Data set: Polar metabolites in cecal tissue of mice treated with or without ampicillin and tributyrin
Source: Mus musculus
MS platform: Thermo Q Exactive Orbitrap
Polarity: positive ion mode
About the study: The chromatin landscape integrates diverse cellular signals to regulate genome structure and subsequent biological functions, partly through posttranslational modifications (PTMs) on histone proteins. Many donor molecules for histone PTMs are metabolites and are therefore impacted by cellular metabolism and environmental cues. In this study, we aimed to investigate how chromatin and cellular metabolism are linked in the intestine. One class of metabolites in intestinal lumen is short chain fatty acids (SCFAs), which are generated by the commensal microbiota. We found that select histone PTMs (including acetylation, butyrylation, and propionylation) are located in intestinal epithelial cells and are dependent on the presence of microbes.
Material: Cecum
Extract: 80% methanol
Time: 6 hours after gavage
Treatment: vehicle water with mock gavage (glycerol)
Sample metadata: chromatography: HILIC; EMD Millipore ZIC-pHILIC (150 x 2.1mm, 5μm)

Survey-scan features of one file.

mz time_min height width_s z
555.292 5.67 6.5e5 20 1
573.303 5.67 4.2e5 22 1
274.201 5.69 4.2e5 22 1
217.155 5.69 1.2e5 20 -
166.086 5.69 8.4e4 111 -
252.069 5.69 5.9e4 18 -
264.127 5.69 5.5e4 20 -
522.282 5.70 8.6e4 24 -
362.253 5.72 2.3e5 20 1
199.108 5.72 5.8e4 82 -
211.133 5.75 5.8e4 67 -
462.267 5.76 2.9e5 22 -
598.365 5.76 1.3e5 11 1
538.281 5.76 1.0e5 25 1
554.255 5.76 7.3e4 22 1
196.076 5.79 3.7e5 18 1
230.102 5.79 1.4e5 29 -
184.133 5.79 1.2e5 16 -
202.144 5.79 1.1e5 16 -
185.092 5.79 1.1e5 18 -
482.347 5.79 1.8e5 22 1
497.304 5.79 5.4e4 22 -
498.288 5.82 3.4e5 22 1
550.277 5.82 7.5e4 33 -
463.270 5.85 9.2e4 22 -
206.085 5.88 2.4e5 18 -
346.259 5.88 5.6e4 20 -
440.300 5.88 6.4e4 22 1
116.070 5.91 4.9e5 87 1
275.142 5.91 3.0e5 16 1
162.058 5.91 3.0e5 20 -
218.085 5.91 2.7e5 38 1
145.097 5.91 1.9e5 27 -
128.070 5.91 1.8e5 22 -
222.134 5.91 8.2e4 22 -
84.044 5.91 7.9e4 155 -
274.183 5.94 8.5e4 14 -
243.134 5.94 7.2e4 52 -
319.165 5.94 6.9e4 24 -
237.123 5.94 6.0e4 23 -
332.243 5.94 5.4e4 18 -
804.551 5.94 7.9e4 42 -
248.132 5.97 6.9e4 14 -
329.232 5.97 5.6e4 23 -
617.331 5.97 4.6e5 20 1
615.315 5.97 2.8e5 23 -
633.304 6.00 1.4e5 23 1
509.335 6.00 1.3e5 14 -
539.345 6.00 9.3e4 18 1
122.027 6.03 4.2e5 34 -
97.065 6.03 1.9e5 41 -
184.097 6.03 1.1e5 58 -
216.134 6.03 6.4e4 18 -
178.107 6.03 5.7e4 63 -
616.318 6.03 1.2e5 23 -
488.141 6.03 7.6e4 76 1
631.289 6.06 1.1e5 20 -
132.102 6.12 3.9e5 82 -
174.022 6.12 1.4e5 20 -
166.063 6.12 7.6e4 9 -
129.102 6.12 6.1e4 14 -
646.336 6.12 9.7e4 27 -
314.181 6.15 1.5e5 11 -
204.087 6.15 1.1e5 34 -
176.128 6.15 7.1e4 18 -
278.223 6.15 6.6e4 77 -
64.016 6.15 5.8e4 103 -
566.386 6.15 1.1e5 9 1
600.374 6.15 7.4e4 22 -
132.102 6.18 6.3e5 9 1
194.119 6.18 3.7e5 11 -
74.060 6.18 3.3e5 11 -
158.098 6.18 3.0e5 11 -
151.110 6.18 2.9e5 11 -
310.147 6.18 2.1e5 20 -
72.976 6.18 2.0e5 9 -
193.123 6.18 1.5e5 11 -
251.103 6.18 1.2e5 18 -
176.109 6.18 1.2e5 11 -
249.090 6.18 1.1e5 16 -
300.121 6.18 9.1e4 18 -
228.123 6.18 8.5e4 102 -
217.064 6.18 7.2e4 43 -
157.102 6.18 6.1e4 7 -
584.396 6.18 2.9e5 11 1
583.400 6.18 7.4e4 11 -
555.310 6.18 6.0e4 18 -
100.076 6.20 4.7e5 141 -
72.976 6.20 2.0e5 25 -
174.113 6.20 1.2e5 27 -
252.109 6.20 7.0e4 20 -
89.060 6.20 6.9e4 135 -
253.118 6.20 6.0e4 14 -
111.055 6.23 2.0e5 107 -
234.077 6.23 1.6e5 40 -
250.051 6.23 1.3e5 34 -
236.113 6.23 1.0e5 18 -
128.082 6.23 1.0e5 16 -
210.087 6.23 9.3e4 40 -
352.152 6.23 7.8e4 40 -
